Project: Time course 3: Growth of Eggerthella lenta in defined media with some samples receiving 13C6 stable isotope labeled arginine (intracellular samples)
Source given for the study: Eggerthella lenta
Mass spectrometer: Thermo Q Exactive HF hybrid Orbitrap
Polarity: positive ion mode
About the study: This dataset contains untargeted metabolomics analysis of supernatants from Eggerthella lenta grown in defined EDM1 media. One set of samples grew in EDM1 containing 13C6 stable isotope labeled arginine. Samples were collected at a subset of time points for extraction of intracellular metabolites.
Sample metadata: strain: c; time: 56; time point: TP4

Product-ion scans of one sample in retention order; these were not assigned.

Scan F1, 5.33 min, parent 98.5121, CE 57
{"mz": [55.9347, 56.0498, 56.9425, 57.9351, 57.9432, 70.0653, 71.9294, 72.9372, 73.9377, 90.9478], "relInt": [34.1, 1.5, 97.3, 3.8, 1.9, 2.9, 1.6, 100.0, 2.4, 49.3]}

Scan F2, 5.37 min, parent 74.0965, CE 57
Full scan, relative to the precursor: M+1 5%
{"mz": [74.0601, 74.0965], "relInt": [1.3, 100.0]}

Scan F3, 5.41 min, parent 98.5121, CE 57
{"mz": [55.0545, 55.9347, 56.9425, 57.9349, 57.9429, 70.0650, 72.9372, 73.9375, 90.9478, 91.9480], "relInt": [1.4, 33.2, 81.4, 4.0, 2.2, 3.4, 100.0, 2.4, 63.3, 2.7]}

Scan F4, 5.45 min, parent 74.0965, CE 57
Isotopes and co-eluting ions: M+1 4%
{"mz": [74.0602, 74.0966], "relInt": [0.5, 100.0]}

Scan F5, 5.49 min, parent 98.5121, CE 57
{"mz": [55.0545, 55.9347, 56.9425, 57.9350, 57.9430, 69.0575, 70.0653, 72.9372, 73.9376, 90.9478], "relInt": [1.7, 31.4, 86.1, 3.8, 2.6, 1.8, 3.0, 100.0, 2.6, 57.0]}

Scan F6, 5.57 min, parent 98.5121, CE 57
{"mz": [55.9347, 56.9425, 57.9349, 57.9429, 70.0651, 72.9372, 73.9375, 74.9526, 90.9478, 91.9482], "relInt": [35.5, 82.2, 4.4, 2.2, 2.7, 100.0, 2.6, 1.8, 63.4, 1.8]}

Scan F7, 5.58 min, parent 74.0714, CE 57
{"mz": [57.0450, 74.0717], "relInt": [100.0, 31.2]}

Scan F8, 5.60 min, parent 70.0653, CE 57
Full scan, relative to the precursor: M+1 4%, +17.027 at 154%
{"mz": [68.0497, 70.0653], "relInt": [2.3, 100.0]}

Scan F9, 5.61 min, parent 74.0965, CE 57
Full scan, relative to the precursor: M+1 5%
{"mz": [57.0450, 74.0965], "relInt": [7.4, 100.0]}

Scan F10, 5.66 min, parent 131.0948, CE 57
{"mz": [60.0556, 69.0700, 70.0653, 71.0686, 72.0526, 86.0964, 90.9032, 113.0907, 114.0914], "relInt": [2.9, 2.0, 43.7, 100.0, 5.0, 3.5, 2.6, 11.3, 1.4]}

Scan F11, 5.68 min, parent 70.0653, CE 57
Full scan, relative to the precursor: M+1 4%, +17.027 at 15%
{"mz": [68.0496, 70.0653], "relInt": [2.2, 100.0]}

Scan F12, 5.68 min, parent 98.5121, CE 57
{"mz": [55.0544, 55.9347, 56.9425, 57.9352, 69.0573, 70.0653, 72.9372, 73.9375, 74.9528, 90.9478], "relInt": [1.8, 35.2, 72.2, 4.8, 1.7, 4.8, 100.0, 2.2, 2.1, 81.3]}

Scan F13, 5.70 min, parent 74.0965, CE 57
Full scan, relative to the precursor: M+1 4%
{"mz": [74.0602, 74.0965], "relInt": [0.9, 100.0]}

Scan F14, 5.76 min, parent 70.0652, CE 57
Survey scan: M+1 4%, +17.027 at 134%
{"mz": [68.0496, 70.0653], "relInt": [1.9, 100.0]}

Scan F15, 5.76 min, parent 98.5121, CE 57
{"mz": [55.0546, 55.9347, 56.9425, 57.9351, 68.0499, 70.0652, 72.9373, 73.9378, 90.9478, 91.9482], "relInt": [1.8, 30.9, 63.7, 4.2, 1.1, 5.5, 100.0, 2.0, 78.1, 1.3]}

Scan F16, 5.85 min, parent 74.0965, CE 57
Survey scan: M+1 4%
{"mz": [56.0497, 74.0965], "relInt": [1.0, 100.0]}

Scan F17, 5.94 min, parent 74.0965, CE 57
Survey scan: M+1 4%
{"mz": [74.0602, 74.0965], "relInt": [0.9, 100.0]}

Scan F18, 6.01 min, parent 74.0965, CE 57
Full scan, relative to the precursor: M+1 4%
{"mz": [74.0601, 74.0965], "relInt": [1.0, 100.0]}

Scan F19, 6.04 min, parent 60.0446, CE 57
{"mz": [52.8944, 60.0447], "relInt": [1.3, 100.0]}

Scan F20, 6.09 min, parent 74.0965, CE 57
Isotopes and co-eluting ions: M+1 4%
{"mz": [74.0601, 74.0965], "relInt": [0.9, 100.0]}

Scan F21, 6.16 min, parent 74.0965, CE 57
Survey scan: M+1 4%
{"mz": [74.0602, 74.0965], "relInt": [0.8, 100.0]}

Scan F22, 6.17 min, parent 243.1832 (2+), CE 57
{"mz": [58.0654, 62.0602, 79.0542, 81.0700, 84.0809, 102.0915, 123.1170, 243.1832, 302.1965, 424.3049], "relInt": [7.6, 13.3, 4.6, 24.9, 22.1, 100.0, 24.8, 70.6, 29.3, 5.2]}

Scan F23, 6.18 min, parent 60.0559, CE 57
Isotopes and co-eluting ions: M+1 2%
{"mz": [60.0559], "relInt": [100.0]}

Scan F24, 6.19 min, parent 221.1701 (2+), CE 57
{"mz": [58.0654, 62.0603, 81.0700, 84.0809, 102.0914, 123.1170, 171.1252, 221.1700, 258.1703, 302.1963], "relInt": [100.0, 19.2, 38.8, 19.0, 76.0, 47.2, 9.0, 70.8, 42.5, 8.6]}

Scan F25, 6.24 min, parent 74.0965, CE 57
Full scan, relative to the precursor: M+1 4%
{"mz": [74.0600, 74.0966], "relInt": [0.7, 100.0]}

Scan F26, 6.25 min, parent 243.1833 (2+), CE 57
{"mz": [57.0701, 81.0702, 84.0809, 85.0649, 102.0915, 123.1169, 193.1389, 202.1076, 243.1832, 345.2400], "relInt": [21.3, 36.5, 27.9, 21.9, 95.8, 26.9, 89.0, 29.2, 100.0, 25.8]}

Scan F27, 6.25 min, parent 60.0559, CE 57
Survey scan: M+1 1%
{"mz": [60.0558], "relInt": [100.0]}

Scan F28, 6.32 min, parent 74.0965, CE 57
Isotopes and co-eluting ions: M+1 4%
{"mz": [74.0602, 74.0965], "relInt": [1.0, 100.0]}

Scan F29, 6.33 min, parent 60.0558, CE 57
{"mz": [60.0447, 60.0558, 60.0639], "relInt": [43.3, 100.0, 35.7]}

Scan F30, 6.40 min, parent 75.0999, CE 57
{"mz": [75.0555, 75.0999], "relInt": [1.6, 100.0]}

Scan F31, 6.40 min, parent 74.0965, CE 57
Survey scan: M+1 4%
{"mz": [74.0602, 74.0966], "relInt": [1.0, 100.0]}

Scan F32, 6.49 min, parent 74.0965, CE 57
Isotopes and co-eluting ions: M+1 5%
{"mz": [74.0601, 74.0965], "relInt": [0.9, 100.0]}

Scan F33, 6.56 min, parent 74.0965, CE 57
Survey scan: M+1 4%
{"mz": [56.0497, 74.0965], "relInt": [0.5, 100.0]}

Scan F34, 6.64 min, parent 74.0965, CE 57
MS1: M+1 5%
{"mz": [74.0604, 74.0965], "relInt": [0.5, 100.0]}

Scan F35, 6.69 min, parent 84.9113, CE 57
{"mz": [56.0498, 84.9114], "relInt": [0.7, 100.0]}

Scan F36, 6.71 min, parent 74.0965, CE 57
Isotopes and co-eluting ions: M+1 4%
{"mz": [56.0498, 74.0965], "relInt": [0.6, 100.0]}

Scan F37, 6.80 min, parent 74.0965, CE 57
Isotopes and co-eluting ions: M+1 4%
{"mz": [56.0497, 74.0965], "relInt": [0.6, 100.0]}

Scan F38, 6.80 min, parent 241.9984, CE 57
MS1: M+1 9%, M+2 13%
{"mz": [91.9199, 192.0041, 233.2207, 241.9982], "relInt": [0.8, 0.8, 1.0, 100.0]}

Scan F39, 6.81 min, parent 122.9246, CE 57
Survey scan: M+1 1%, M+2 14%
{"mz": [57.4034, 89.4310], "relInt": [97.4, 100.0]}

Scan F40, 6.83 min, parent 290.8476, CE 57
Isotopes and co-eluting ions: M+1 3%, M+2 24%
{"mz": [122.9246, 206.8860], "relInt": [100.0, 12.8]}

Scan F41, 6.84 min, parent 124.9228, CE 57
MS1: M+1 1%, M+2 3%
{"mz": [69.0447, 109.0765], "relInt": [63.6, 100.0]}

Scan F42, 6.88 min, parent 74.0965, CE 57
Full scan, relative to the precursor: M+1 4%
{"mz": [56.0498, 74.0966], "relInt": [0.6, 100.0]}

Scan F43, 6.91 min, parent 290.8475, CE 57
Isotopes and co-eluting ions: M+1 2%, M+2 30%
{"mz": [122.9247, 206.8862], "relInt": [100.0, 12.8]}

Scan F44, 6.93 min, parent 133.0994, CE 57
{"mz": [50.0190, 62.9755, 86.0966, 87.0998], "relInt": [1.5, 1.5, 22.9, 100.0]}

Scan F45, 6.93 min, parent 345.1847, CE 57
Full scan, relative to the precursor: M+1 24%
{"mz": [57.9657, 86.0966, 132.1022, 164.0014], "relInt": [3.8, 100.0, 76.3, 3.8]}

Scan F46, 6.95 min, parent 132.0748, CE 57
{"mz": [56.0333, 71.6658, 86.0965, 91.6433, 104.8665], "relInt": [2.0, 2.2, 100.0, 2.2, 2.2]}

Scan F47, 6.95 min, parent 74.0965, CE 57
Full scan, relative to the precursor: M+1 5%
{"mz": [56.0498, 74.0966], "relInt": [0.8, 100.0]}

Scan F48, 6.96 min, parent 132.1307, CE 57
{"mz": [53.7475, 73.3688, 86.0966, 99.4514], "relInt": [2.5, 2.3, 100.0, 2.3]}

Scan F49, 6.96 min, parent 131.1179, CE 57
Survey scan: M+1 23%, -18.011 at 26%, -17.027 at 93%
{"mz": [69.0700, 86.0965], "relInt": [1.1, 100.0]}

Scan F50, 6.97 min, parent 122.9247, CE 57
{"mz": [58.2598, 118.4135], "relInt": [100.0, 76.9]}

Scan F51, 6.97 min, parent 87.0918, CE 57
{"mz": [54.0057, 59.0606, 70.0653, 87.0917], "relInt": [5.3, 3.6, 45.0, 100.0]}

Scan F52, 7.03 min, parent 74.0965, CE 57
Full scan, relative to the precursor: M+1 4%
{"mz": [56.0498, 74.0965], "relInt": [0.8, 100.0]}

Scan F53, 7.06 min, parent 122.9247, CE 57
{"mz": [51.6284, 74.8072, 87.9252, 92.8874], "relInt": [88.8, 100.0, 82.0, 82.7]}

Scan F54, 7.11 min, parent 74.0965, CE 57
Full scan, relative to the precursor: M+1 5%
{"mz": [56.0497, 74.0965], "relInt": [1.0, 100.0]}

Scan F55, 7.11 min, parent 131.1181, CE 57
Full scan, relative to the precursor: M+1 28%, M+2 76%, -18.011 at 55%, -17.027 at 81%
{"mz": [56.0498, 57.0576, 69.0700, 86.0965], "relInt": [1.1, 1.9, 17.4, 100.0]}

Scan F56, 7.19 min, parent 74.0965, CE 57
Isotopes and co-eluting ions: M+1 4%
{"mz": [56.0497, 74.0965], "relInt": [1.2, 100.0]}

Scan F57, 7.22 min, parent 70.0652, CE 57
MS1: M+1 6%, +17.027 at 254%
{"mz": [68.0497, 70.0653], "relInt": [2.4, 100.0]}

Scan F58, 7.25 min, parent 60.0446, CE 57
{"mz": [52.2182], "relInt": [100.0]}

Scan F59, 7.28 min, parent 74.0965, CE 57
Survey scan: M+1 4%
{"mz": [56.0497, 74.0966], "relInt": [0.9, 100.0]}

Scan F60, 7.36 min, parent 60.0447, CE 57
{"mz": [50.3224, 51.7793, 51.8875, 51.9810, 52.0035, 52.6102, 52.7950], "relInt": [96.8, 87.7, 80.1, 100.0, 89.1, 91.2, 74.4]}

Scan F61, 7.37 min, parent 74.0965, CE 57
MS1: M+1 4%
{"mz": [56.0497, 74.0966], "relInt": [1.1, 100.0]}

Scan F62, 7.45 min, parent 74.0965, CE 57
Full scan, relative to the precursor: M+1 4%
{"mz": [56.0498, 74.0965], "relInt": [0.9, 100.0]}

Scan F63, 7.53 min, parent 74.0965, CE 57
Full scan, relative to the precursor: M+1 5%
{"mz": [56.0497, 74.0965], "relInt": [1.0, 100.0]}

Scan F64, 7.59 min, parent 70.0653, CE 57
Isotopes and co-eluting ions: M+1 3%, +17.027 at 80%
{"mz": [68.0497, 70.0653], "relInt": [2.2, 100.0]}

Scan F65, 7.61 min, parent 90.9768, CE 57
{"mz": [51.4802, 57.2957, 62.4800, 70.6361], "relInt": [97.8, 100.0, 83.3, 95.5]}

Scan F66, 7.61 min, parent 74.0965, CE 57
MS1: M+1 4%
{"mz": [56.0497, 74.0965], "relInt": [1.4, 100.0]}

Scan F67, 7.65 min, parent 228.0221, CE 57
{"mz": [90.9768, 91.9799, 141.0008, 159.9673, 160.0347, 172.0426], "relInt": [10.1, 3.9, 1.3, 1.3, 100.0, 1.1]}

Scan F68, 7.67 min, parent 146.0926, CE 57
{"mz": [64.9275, 82.0653, 86.0606, 87.0443, 91.0542, 100.0222, 100.0759, 101.1154, 123.9644, 146.0946], "relInt": [63.4, 44.1, 71.0, 100.0, 34.9, 46.5, 53.4, 57.4, 57.1, 56.3]}

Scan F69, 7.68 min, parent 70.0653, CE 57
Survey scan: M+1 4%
{"mz": [68.0497, 70.0653], "relInt": [2.1, 100.0]}

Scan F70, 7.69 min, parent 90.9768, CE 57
{"mz": [57.5781, 62.3675], "relInt": [83.1, 100.0]}

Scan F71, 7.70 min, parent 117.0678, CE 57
{"mz": [70.0653, 71.0686, 72.0809], "relInt": [27.4, 100.0, 4.7]}

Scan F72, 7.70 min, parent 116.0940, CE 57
{"mz": [70.0653], "relInt": [100.0]}

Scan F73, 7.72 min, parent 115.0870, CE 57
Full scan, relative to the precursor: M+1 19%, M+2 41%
{"mz": [70.0653], "relInt": [100.0]}

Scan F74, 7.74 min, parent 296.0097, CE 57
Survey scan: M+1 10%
{"mz": [68.7250, 98.3764, 160.0347, 260.4480], "relInt": [1.0, 1.0, 100.0, 1.1]}

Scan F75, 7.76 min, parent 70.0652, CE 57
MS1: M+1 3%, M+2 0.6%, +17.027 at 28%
{"mz": [68.0496, 70.0653], "relInt": [2.1, 100.0]}

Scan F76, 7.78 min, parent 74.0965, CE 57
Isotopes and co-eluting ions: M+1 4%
{"mz": [56.0498, 74.0965], "relInt": [0.9, 100.0]}

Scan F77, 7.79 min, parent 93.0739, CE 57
{"mz": [59.6023], "relInt": [100.0]}

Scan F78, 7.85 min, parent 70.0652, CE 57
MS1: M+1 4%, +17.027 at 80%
{"mz": [68.0497, 70.0653], "relInt": [1.8, 100.0]}

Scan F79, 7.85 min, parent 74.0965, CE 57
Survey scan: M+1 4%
{"mz": [56.0496, 74.0965], "relInt": [0.9, 100.0]}

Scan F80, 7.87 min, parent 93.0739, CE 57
{"mz": [84.2206, 85.9927], "relInt": [83.1, 100.0]}

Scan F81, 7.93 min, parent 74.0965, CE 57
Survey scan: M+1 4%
{"mz": [56.0498, 74.0965], "relInt": [1.2, 100.0]}

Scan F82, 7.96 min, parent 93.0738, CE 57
{"mz": [58.9647, 63.9528, 67.9779, 69.9722, 75.0805, 75.8821, 76.0137, 77.9982, 78.0226, 87.0380], "relInt": [77.4, 93.5, 85.4, 81.9, 73.5, 79.9, 83.5, 100.0, 70.9, 82.3]}

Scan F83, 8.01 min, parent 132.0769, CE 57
{"mz": [69.0700, 86.0965, 90.0549, 119.1556], "relInt": [6.6, 100.0, 3.6, 2.2]}

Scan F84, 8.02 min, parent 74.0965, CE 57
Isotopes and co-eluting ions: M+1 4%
{"mz": [56.0498, 74.0965], "relInt": [1.5, 100.0]}

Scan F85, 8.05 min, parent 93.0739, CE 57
{"mz": [51.3178, 56.7383, 81.9415, 88.5940], "relInt": [90.2, 100.0, 96.4, 94.1]}

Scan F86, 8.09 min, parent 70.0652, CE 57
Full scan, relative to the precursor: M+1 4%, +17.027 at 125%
{"mz": [68.0498, 70.0653], "relInt": [2.2, 100.0]}

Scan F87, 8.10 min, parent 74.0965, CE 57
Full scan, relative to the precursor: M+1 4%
{"mz": [56.0498, 74.0965], "relInt": [1.0, 100.0]}

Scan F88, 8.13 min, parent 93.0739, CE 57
{"mz": [60.7313, 69.1486], "relInt": [84.5, 100.0]}

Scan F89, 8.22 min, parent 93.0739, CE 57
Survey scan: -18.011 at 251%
{"mz": [50.4691, 57.7467, 63.4543, 83.7072], "relInt": [75.4, 82.0, 70.7, 100.0]}

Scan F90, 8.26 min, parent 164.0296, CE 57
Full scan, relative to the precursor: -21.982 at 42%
{"mz": [62.9819, 104.9016, 120.0033, 164.0295], "relInt": [100.0, 3.6, 81.6, 52.4]}

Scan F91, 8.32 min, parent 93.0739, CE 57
{"mz": [62.9116, 63.8541], "relInt": [87.4, 100.0]}

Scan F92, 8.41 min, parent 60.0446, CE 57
{"mz": [60.0447, 60.0556, 60.0639, 60.0809], "relInt": [100.0, 20.3, 14.8, 2.6]}

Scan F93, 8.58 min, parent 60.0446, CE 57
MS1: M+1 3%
{"mz": [60.0446], "relInt": [100.0]}

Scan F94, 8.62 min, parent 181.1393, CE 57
{"mz": [61.0592, 74.0787, 76.0943, 117.0844, 117.1039, 121.0876, 135.1144, 164.0938, 164.1128, 181.1392], "relInt": [28.1, 100.0, 3.3, 2.6, 2.7, 23.5, 10.8, 2.7, 7.1, 36.4]}

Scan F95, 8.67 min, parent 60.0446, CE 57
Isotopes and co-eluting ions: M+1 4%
{"mz": [60.0447, 60.0810], "relInt": [100.0, 1.5]}

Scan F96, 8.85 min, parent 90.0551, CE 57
{"mz": [72.0809, 90.0555], "relInt": [100.0, 55.8]}

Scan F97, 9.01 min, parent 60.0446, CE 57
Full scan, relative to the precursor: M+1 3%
{"mz": [55.4581, 56.8010, 60.0447], "relInt": [1.3, 1.2, 100.0]}

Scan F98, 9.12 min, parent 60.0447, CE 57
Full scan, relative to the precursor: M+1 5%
{"mz": [52.3489, 60.0447], "relInt": [1.1, 100.0]}

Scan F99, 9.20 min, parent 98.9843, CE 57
{"mz": [98.9843], "relInt": [100.0]}

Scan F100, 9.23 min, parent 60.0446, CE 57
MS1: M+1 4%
{"mz": [60.0446, 60.0556, 60.0809], "relInt": [100.0, 14.9, 3.5]}

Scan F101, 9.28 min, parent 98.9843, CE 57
{"mz": [98.9843], "relInt": [100.0]}

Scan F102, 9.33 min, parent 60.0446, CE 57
{"mz": [60.0447, 60.0557, 60.0810], "relInt": [100.0, 17.5, 4.2]}

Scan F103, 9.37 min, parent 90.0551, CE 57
{"mz": [72.0811, 90.0552], "relInt": [100.0, 79.1]}

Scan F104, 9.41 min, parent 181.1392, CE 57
{"mz": [61.0592, 74.0787, 75.0629, 76.0944, 117.1039, 121.0876, 135.1145, 163.1283, 164.1128, 181.1393], "relInt": [30.6, 100.0, 1.9, 3.3, 2.7, 24.3, 9.6, 1.5, 7.9, 40.5]}

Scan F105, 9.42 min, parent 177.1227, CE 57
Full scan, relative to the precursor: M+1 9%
{"mz": [60.0559, 61.0592, 70.0653, 71.0686, 72.0719, 117.0742, 118.0754, 132.1034, 160.0978, 177.1239], "relInt": [38.9, 4.9, 100.0, 32.7, 15.0, 5.7, 22.0, 5.6, 8.2, 42.8]}

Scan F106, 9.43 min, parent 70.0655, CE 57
{"mz": [68.0496, 70.0653], "relInt": [1.9, 100.0]}

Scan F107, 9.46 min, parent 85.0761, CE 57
{"mz": [68.0497, 85.0761], "relInt": [14.1, 100.0]}

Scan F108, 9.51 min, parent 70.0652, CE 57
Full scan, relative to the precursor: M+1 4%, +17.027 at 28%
{"mz": [68.0496, 70.0653], "relInt": [2.4, 100.0]}

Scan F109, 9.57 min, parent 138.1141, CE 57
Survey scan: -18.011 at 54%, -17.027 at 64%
{"mz": [74.0787, 109.0523, 110.0601, 120.1033, 121.0875], "relInt": [100.0, 6.7, 3.8, 2.7, 16.3]}

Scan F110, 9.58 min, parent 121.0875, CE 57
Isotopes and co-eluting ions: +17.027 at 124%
{"mz": [53.0389, 74.0787, 91.0543, 93.0702, 103.0545, 104.0577, 121.0875], "relInt": [1.1, 100.0, 1.6, 1.4, 1.5, 1.4, 12.3]}

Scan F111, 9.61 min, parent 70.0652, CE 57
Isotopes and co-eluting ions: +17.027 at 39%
{"mz": [68.0496, 70.0653], "relInt": [2.1, 100.0]}

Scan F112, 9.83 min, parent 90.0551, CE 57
{"mz": [72.0808], "relInt": [100.0]}

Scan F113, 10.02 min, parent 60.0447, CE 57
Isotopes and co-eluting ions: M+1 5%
{"mz": [60.0447, 60.0558, 60.0811], "relInt": [100.0, 17.0, 3.7]}

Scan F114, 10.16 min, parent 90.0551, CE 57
{"mz": [72.0809, 90.0550], "relInt": [100.0, 29.5]}

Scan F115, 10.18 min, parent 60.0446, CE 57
{"mz": [60.0446, 60.0558, 60.0810], "relInt": [100.0, 16.9, 5.2]}

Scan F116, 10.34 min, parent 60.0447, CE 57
{"mz": [60.0447, 60.0559, 60.0810], "relInt": [100.0, 15.3, 5.1]}

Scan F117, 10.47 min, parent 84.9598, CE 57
{"mz": [56.9651, 68.0494, 71.9520, 84.9598], "relInt": [100.0, 3.8, 60.6, 74.5]}

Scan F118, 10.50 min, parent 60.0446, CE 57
{"mz": [60.0447, 60.0558, 60.0811], "relInt": [100.0, 12.8, 5.0]}
